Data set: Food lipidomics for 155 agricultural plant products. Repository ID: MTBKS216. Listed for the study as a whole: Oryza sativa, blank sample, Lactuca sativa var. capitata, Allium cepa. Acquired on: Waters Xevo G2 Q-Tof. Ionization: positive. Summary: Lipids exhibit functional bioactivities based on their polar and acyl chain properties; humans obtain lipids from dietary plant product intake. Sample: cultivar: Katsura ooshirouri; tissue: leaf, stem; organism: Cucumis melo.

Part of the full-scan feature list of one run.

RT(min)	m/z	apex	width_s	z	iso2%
9.41	859.8095	4.6e2	4	-	-
9.41	1359.2507	3.9e2	4	-	-
9.41	177.1640	5.0e2	3	-	-
9.41	149.9331	1.1e3	6	-	-
9.41	918.8606	3.6e2	4	-	-
9.42	860.8147	6.9e2	5	-	-
9.42	546.5021	6.1e2	4	-	-
9.42	727.7178	5.0e2	1	-	-
9.42	910.8161	4.7e2	4	-	-
9.42	943.8475	4.0e2	3	-	-
9.42	427.3780	3.5e2	4	-	-
9.42	410.3882	1.1e3	6	1	-
9.42	188.9594	1.0e3	19	-	-
9.42	872.5652	7.7e2	1	-	-
9.42	762.7024	3.7e2	4	1	-
9.42	156.1384	3.4e2	6	-	-
9.43	721.6748	6.5e2	2	-	-
9.43	909.8000	6.3e2	6	-	-
9.43	823.7484	4.4e2	2	-	-
9.43	691.5071	3.7e2	3	-	-
9.43	722.6630	3.3e2	3	-	-
9.43	562.5316	3.1e2	4	-	-
9.44	932.8594	9.6e2	6	-	-
9.44	728.6930	7.9e2	5	1	-
9.44	909.7710	6.9e2	4	-	-
9.44	537.4423	5.7e2	8	-	-
9.44	876.7966	4.2e2	4	-	-
9.44	301.2140	4.1e2	4	-	-
9.45	907.8204	6.1e2	4	-	-
9.45	1020.9282	4.7e2	4	-	-
9.45	682.6418	4.5e2	6	-	-
9.45	866.8101	3.7e2	10	-	-
9.46	993.8599	1.2e3	3	-	-
9.46	395.3628	6.4e2	3	-	-
9.46	907.8607	5.4e2	3	-	-
9.46	139.1250	4.4e2	6	-	-
9.46	878.7960	3.2e2	4	-	-
9.46	908.5149	3.0e2	3	-	-
9.47	689.4987	4.1e2	3	-	-
9.47	149.9307	1.0e3	5	-	-
9.47	740.7085	5.7e2	5	-	-
9.47	921.6481	4.4e2	3	-	-
9.47	919.6391	3.9e2	5	-	-
9.47	411.3870	3.0e2	3	-	-
9.47	975.8447	3.0e2	3	-	-
9.48	871.7976	6.8e2	8	-	-
9.48	910.7836	4.6e2	4	-	-
9.48	740.7414	4.5e2	2	-	-
9.49	714.5115	4.2e2	5	-	-
9.49	1006.8486	3.5e2	3	-	-
9.49	111.0989	3.2e2	1	-	-
9.49	536.4378	1.0e3	10	-	-
9.49	933.8718	6.3e2	5	-	-
9.49	871.8214	6.2e2	2	-	-
9.49	427.3703	5.6e2	3	-	-
9.49	845.7926	3.5e2	6	-	-
9.50	1021.8989	6.5e2	3	1	-
9.50	1022.9198	6.3e2	3	-	-
9.50	151.1191	5.8e2	3	-	-
9.50	167.0362	4.2e2	2	-	-
9.50	907.5134	4.1e2	2	-	-
9.50	758.5805	4.0e2	4	-	-
9.51	710.4826	6.1e2	2	-	-
9.51	824.7638	4.2e2	2	-	-
9.51	867.8235	4.1e2	3	-	-
9.51	838.7761	4.1e2	2	-	-
9.51	219.1772	3.2e2	4	-	-
9.51	1006.8866	6.4e2	6	-	-
9.51	922.6339	4.8e2	3	-	-
9.51	866.7971	4.8e2	3	-	-
9.52	190.9576	8.5e2	29	-	-
9.52	689.4861	5.5e2	4	-	-
9.52	994.8612	4.4e2	1	-	-
9.52	873.7885	3.2e2	3	-	-
9.52	993.8227	7.3e2	3	-	-
9.52	129.1022	5.8e2	2	-	-
9.52	874.8026	5.0e2	2	-	-
9.52	710.4635	3.5e2	1	-	-
9.53	128.1069	1.2e3	9	-	-
9.53	992.8482	1.2e3	5	-	-
9.53	139.1223	4.5e2	2	-	-
9.53	1008.8872	5.3e2	6	-	-
9.54	873.8209	4.5e2	2	-	-
9.54	1021.8795	4.2e2	2	-	-
9.54	691.5183	3.5e2	4	-	-
9.54	1426.4172	3.5e2	1	-	-
9.54	688.4942	1.2e3	4	-	-
9.54	968.8682	5.4e2	1	-	-
9.54	207.1588	3.9e2	4	-	-
9.54	125.1075	5.9e2	4	-	-
9.54	866.8280	4.8e2	7	-	-
9.54	1023.8888	4.6e2	2	-	-
9.54	199.1705	3.1e2	1	-	-
9.55	859.8079	1.4e3	4	-	-
9.55	908.8115	8.6e2	3	-	-
9.55	682.6271	4.4e2	2	-	-
9.55	712.4708	3.9e2	4	-	-
9.55	892.8246	3.6e2	3	-	-
9.56	301.2164	4.5e2	4	-	-
9.56	170.1521	3.5e2	2	-	-
9.56	338.3456	3.8e2	2	-	-
9.57	908.8362	7.9e2	6	1	-
9.57	846.7982	5.9e2	6	-	-
9.57	819.7468	4.4e2	2	-	-
9.57	895.5423	4.0e2	5	-	-
9.57	909.6644	3.6e2	2	-	-
9.57	847.8138	3.6e2	2	-	-
9.57	907.5195	3.2e2	4	-	-
9.57	129.0973	3.0e2	3	-	-
9.57	1010.9110	3.0e2	3	-	-
9.57	188.9557	7.1e2	4	-	-
9.57	894.5498	6.4e2	3	-	-
9.57	171.1504	5.6e2	4	-	-
9.57	167.0338	5.1e2	2	-	-
9.57	909.8236	5.0e2	1	-	-
9.57	892.8430	4.4e2	3	-	-
9.57	784.5858	3.3e2	2	-	-
9.57	710.4580	3.1e2	2	-	-
9.58	861.8040	1.0e3	1	-	-
9.58	713.4847	3.3e2	2	-	-
9.58	1426.3862	3.2e2	3	-	-
9.58	714.4963	4.7e2	3	-	-
9.58	712.4865	4.3e2	4	-	-
9.58	142.1222	4.1e2	7	-	-
9.58	907.6391	4.1e2	2	-	-
9.58	824.7624	3.7e2	2	-	-
9.58	908.5303	3.2e2	2	-	-
9.58	893.5613	4.8e2	2	-	-
9.58	206.1524	3.6e2	2	-	-
9.59	171.1461	4.6e2	4	-	-
9.59	710.4698	4.5e2	4	-	-
9.60	688.4862	1.0e3	4	-	-
9.60	893.5370	9.5e2	3	-	-
9.60	872.5895	5.4e2	2	-	-
9.60	688.4628	3.6e2	2	-	-
9.60	892.5389	3.2e2	3	-	-
9.60	847.8020	3.1e2	2	-	-
9.60	969.8692	6.6e2	3	-	-
9.61	859.8167	1.2e3	2	-	-
9.61	935.7983	4.4e2	3	-	-
9.62	170.1288	1.3e3	8	-	-
9.62	450.3539	5.0e2	1	-	-
9.62	710.4832	4.5e2	2	-	-
9.62	1001.8916	3.9e2	2	1	-
9.62	892.5277	3.9e2	1	-	-
9.62	706.7403	3.5e2	2	-	-
9.62	158.1538	3.4e2	2	-	-
9.62	871.5735	1.2e3	5	-	-
9.62	386.4000	7.9e2	4	-	-
9.62	1000.9020	5.6e2	4	-	-
9.62	690.5132	4.3e2	1	-	-
9.62	933.8668	4.2e2	3	-	-
9.62	693.4394	3.7e2	5	-	-
9.62	1010.8939	3.4e2	2	-	-
9.62	688.4940	1.4e3	2	1	-
9.62	151.1199	6.9e2	8	-	-
9.62	959.8657	5.4e2	4	-	-
9.62	386.3933	5.4e2	2	-	-
9.62	1046.9172	3.7e2	6	-	-
9.63	971.8720	1.0e3	6	-	-
9.63	427.3789	4.7e2	9	-	-
9.63	664.6892	4.5e2	3	-	-
9.63	705.7238	3.8e2	1	-	-
9.63	858.7411	3.4e2	2	-	-
9.63	871.5572	1.1e3	2	-	-
9.63	713.4876	5.0e2	2	-	-
9.63	756.5404	3.9e2	2	-	-
9.63	716.5128	3.5e2	1	-	-
9.63	1048.9548	3.3e2	1	-	-
9.63	984.9056	3.3e2	2	-	-
9.63	410.3813	3.1e2	2	-	-
9.64	125.1033	5.0e2	3	-	-
9.64	1365.4281	4.0e2	4	-	-
9.64	137.1032	3.4e2	2	-	-
9.64	125.1108	3.4e2	3	-	-
9.64	872.5731	1.1e3	18	-	-
9.64	690.5000	6.8e2	2	-	-
9.64	386.3782	3.8e2	3	-	-
9.64	936.7945	3.3e2	1	-	-
9.64	112.1121	3.3e2	3	-	-
9.64	167.0317	3.0e2	2	-	-
9.65	156.1373	5.2e2	5	-	-
9.65	933.8509	3.1e2	2	-	-
9.65	188.9592	1.0e3	5	-	-
9.65	537.4378	4.6e2	2	-	-
9.65	199.1683	3.8e2	2	-	-
9.66	1000.8837	4.1e2	5	-	-
9.66	997.8879	5.8e2	3	-	-
9.66	409.3706	5.3e2	1	-	-
9.66	1008.8975	4.2e2	2	-	-
9.66	894.5467	4.0e2	2	-	-
9.66	199.1723	3.5e2	2	-	-
9.66	935.7922	4.4e2	1	-	-
9.67	688.4813	1.0e3	4	-	-
9.67	872.5679	5.4e2	6	-	-
9.67	999.8838	3.5e2	2	-	-
9.67	536.4367	7.8e2	7	-	-
9.67	998.9042	7.3e2	5	1	-
9.67	919.8469	6.1e2	5	-	-
9.67	125.1071	6.0e2	7	-	-
9.67	170.1556	3.9e2	1	-	-
9.68	1007.8764	1.5e3	2	-	-
9.68	111.0905	1.1e3	9	-	-
9.68	1061.8812	8.9e2	2	-	-
9.68	690.5073	6.7e2	2	-	-
9.68	171.1493	4.3e2	10	-	-
9.68	856.7986	3.6e2	2	-	-
9.68	142.1197	3.5e2	5	-	-
9.68	859.7986	3.0e2	3	-	-
9.68	1062.9349	1.0e3	1	-	-
9.68	171.1455	7.2e2	6	-	-
9.68	959.8754	5.5e2	1	-	-
9.68	1063.9120	4.9e2	1	-	-
9.69	893.5225	7.1e2	3	-	-
9.69	713.5050	3.2e2	2	-	-
9.69	151.1225	6.5e2	7	-	-
9.69	155.1195	4.9e2	4	-	-
9.69	918.8491	4.9e2	6	-	-
9.69	689.4933	4.5e2	3	-	-
9.69	758.5748	4.0e2	4	-	-
9.70	893.5662	3.6e2	3	-	-
9.70	301.2212	3.3e2	2	-	-
9.70	149.9287	8.2e2	6	-	-
9.70	758.5598	6.1e2	7	-	-
9.70	1006.9025	5.6e2	2	-	-
9.70	894.5561	5.7e2	3	-	-
9.71	139.1217	6.0e2	12	-	-
9.71	690.4942	5.6e2	4	-	-
9.71	712.4964	5.6e2	4	-	-
9.71	190.9532	5.1e2	4	-	-
9.71	199.1727	3.3e2	5	-	-
9.71	537.4402	3.2e2	7	-	-
9.72	740.7299	7.6e2	2	-	-
9.72	409.3817	3.5e2	3	-	-
9.74	748.6061	6.8e2	9	1	-
9.74	129.0997	4.2e2	7	-	-
9.74	137.1085	3.3e2	7	-	-
9.75	188.9576	8.7e2	5	-	-
9.75	1111.7550	7.3e2	3	1	-
9.75	1034.8824	5.4e2	6	-	-
9.75	922.8727	5.0e2	5	1	-
9.75	1050.8988	4.0e2	9	-	-
9.75	1090.8975	3.9e2	5	-	-
9.75	1150.9784	3.2e2	5	-	-
9.76	880.8304	1.5e3	6	-	-
9.76	1090.9175	7.5e2	5	-	-
9.76	1025.8078	6.3e2	3	-	-
9.76	392.2787	4.5e2	7	-	-
9.76	1075.9073	3.3e2	2	-	-
9.76	1023.8722	1.5e3	4	-	-
9.76	908.8309	1.3e3	4	-	-
9.76	279.1615	5.0e2	9	-	-
9.76	910.8332	4.1e2	7	-	-
9.76	1026.8463	4.0e2	6	-	-
9.76	1034.9175	3.2e2	3	-	-
9.77	747.6027	1.0e3	9	-	-
9.77	1047.8964	8.6e2	9	-	-
9.77	129.1026	5.9e2	8	-	-
9.77	1137.9520	5.8e2	5	-	-
9.77	713.4825	4.7e2	3	-	-
9.77	450.3469	3.2e2	3	-	-
9.78	1049.9108	1.4e3	7	-	-
9.78	1110.7549	7.9e2	6	-	-
9.78	714.4954	3.6e2	5	-	-
9.79	871.5809	1.0e3	8	-	-
9.79	982.8415	7.9e2	5	-	-
9.79	1025.8373	7.7e2	3	-	-
9.79	948.8860	4.4e2	5	-	-
9.79	909.8392	4.4e2	7	-	-
9.79	1026.8272	4.3e2	6	-	-
9.80	950.8517	4.0e2	7	-	-
9.80	153.0906	3.2e2	3	-	-
9.81	983.8823	1.5e3	5	1	-
9.81	1046.8686	9.6e2	5	-	-
9.81	1111.7367	8.6e2	5	-	-
9.82	450.3609	5.7e2	3	-	-
9.82	121.1227	3.2e2	4	-	-
9.82	689.4963	3.1e2	2	-	-
9.84	1024.9320	6.3e2	7	-	-
9.84	301.2218	3.0e2	3	-	-
9.84	710.4541	3.3e2	3	-	-
9.85	188.9558	8.2e2	2	-	-
9.85	151.1200	5.8e2	4	-	-
9.85	142.1202	4.8e2	4	-	-
9.85	947.8853	3.4e2	4	-	-
9.85	872.5684	1.1e3	2	-	-
9.85	944.8627	9.2e2	2	-	-
9.85	893.5465	7.8e2	3	1	-
9.85	155.1177	4.6e2	4	-	-
9.85	199.1687	3.7e2	5	-	-
9.85	758.5597	3.5e2	5	-	-
9.85	950.8736	3.4e2	3	-	-
9.85	338.3356	3.4e2	2	-	-
9.86	907.8703	7.2e2	4	-	-
9.86	392.2960	5.0e2	2	-	-
9.86	713.9767	4.5e2	1	-	-
9.86	1109.7460	4.0e2	2	-	-
9.86	1063.8886	1.1e3	2	-	-
9.86	1025.9400	3.7e2	6	-	-
9.86	895.5610	3.3e2	2	-	-
9.87	190.9569	8.3e2	22	-	-
9.87	183.1422	8.2e2	1	-	-
9.87	427.3732	6.0e2	2	-	-
9.87	689.4881	5.8e2	2	-	-
9.87	781.5422	4.0e2	1	-	-
9.87	156.1163	3.2e2	3	-	-
9.87	170.1544	3.2e2	4	-	-
9.87	1064.9157	3.1e2	2	-	-
9.88	279.1576	3.2e2	2	-	-
9.88	757.5390	3.0e2	1	-	-
9.88	536.4396	8.9e2	5	1	-
9.89	219.1727	6.3e2	1	-	-
9.89	1111.7401	3.1e2	2	-	-
9.89	907.4973	3.0e2	2	-	-
9.89	171.1505	6.2e2	2	-	-
9.89	392.2873	4.3e2	3	-	-
9.89	895.5488	3.6e2	2	-	-
9.89	1048.9076	3.1e2	2	-	-
9.89	301.2112	5.4e2	2	-	-
9.89	1023.8623	3.7e2	2	-	-
9.89	575.5030	3.7e2	1	-	-
9.90	871.5700	1.2e3	2	1	-
9.90	693.4420	4.0e2	3	-	-
9.90	899.8526	1.0e3	2	-	-
9.90	167.0375	3.3e2	4	-	-
9.90	102.0896	3.2e2	4	-	-
9.91	871.5545	1.2e3	2	-	-
9.91	536.4314	8.9e2	2	-	-
9.91	155.1172	4.9e2	4	-	-
9.91	906.8295	4.7e2	3	-	-
9.91	944.8690	9.3e2	3	-	-
9.91	713.4819	4.8e2	4	-	-
9.92	1021.8837	1.2e3	3	-	-
9.92	114.0919	8.5e2	5	-	-
9.92	139.1208	4.9e2	4	-	-
9.92	301.2159	4.5e2	4	-	-
9.92	756.5339	3.3e2	2	-	-
9.92	946.8729	3.6e2	1	1	-
9.92	780.5440	3.2e2	2	-	-
9.93	671.4643	5.7e2	3	-	-
9.93	778.5115	3.7e2	2	-	-
9.93	188.9588	7.9e2	4	-	-
9.93	1062.8948	4.4e2	1	-	-
9.93	937.8128	3.8e2	3	-	-
9.93	689.4981	7.0e2	2	-	-
9.93	183.1489	6.6e2	3	-	-
9.93	171.1356	5.9e2	2	-	-
9.93	976.9032	5.1e2	2	-	-
9.93	545.4973	4.8e2	2	-	-
9.93	970.8769	4.7e2	6	1	-
9.93	691.5032	4.4e2	10	-	-
9.93	756.5622	3.9e2	3	-	-
9.93	1500.4026	3.2e2	3	1	-
9.93	537.4290	3.1e2	2	-	-
9.94	973.8843	9.3e2	5	-	-
9.94	716.5123	3.6e2	2	-	-
9.94	121.1241	3.0e2	4	-	-
9.94	170.1224	6.3e2	3	-	-
9.94	427.3771	6.2e2	4	-	-
9.94	987.7246	4.5e2	3	-	-
9.94	1048.9366	3.5e2	4	-	-
9.95	974.8979	1.4e3	4	-	-
9.95	941.8628	1.4e3	2	1	-
9.95	940.8686	1.2e3	3	-	-
9.95	167.0330	5.2e2	2	-	-
9.95	990.7028	4.3e2	3	-	-
9.95	866.8222	3.8e2	2	-	-
9.95	973.9324	3.0e2	3	-	-
9.96	1020.8692	7.0e2	2	-	-
9.96	756.7195	6.4e2	5	-	-
9.96	961.8868	5.1e2	4	-	-
9.96	938.8291	4.4e2	2	-	-
9.96	989.7018	3.9e2	3	-	-
9.96	155.1211	3.0e2	2	-	-
9.97	939.8667	1.4e3	4	-	-
9.97	846.8014	7.2e2	6	-	-
9.97	973.8953	5.6e2	2	-	-
9.97	960.9065	4.8e2	4	-	-
9.97	847.8170	4.3e2	3	-	-
9.97	860.8258	4.3e2	3	-	-
9.97	941.8784	5.4e2	2	-	-
9.97	947.6803	3.6e2	3	-	-
9.97	716.5267	3.5e2	2	-	-
9.97	450.3546	3.2e2	10	-	-
9.97	901.8494	5.8e2	4	1	-
9.97	714.5094	4.9e2	3	1	-
9.97	1499.4177	3.2e2	3	1	-
9.98	893.5435	8.7e2	3	1	49
9.98	894.8503	5.4e2	3	-	-
9.98	158.1567	3.7e2	3	-	-
9.98	926.8562	3.6e2	2	-	-
9.98	688.4870	1.4e3	14	-	-
9.98	690.5030	9.4e2	8	-	-
9.98	934.8447	8.5e2	2	-	-
9.98	988.7172	6.4e2	3	1	-
9.98	155.1190	5.2e2	3	-	-
9.98	901.8149	4.8e2	2	-	-
9.98	142.1229	4.6e2	3	-	-
9.98	199.1712	4.4e2	5	-	-
9.98	125.1027	3.6e2	2	-	-
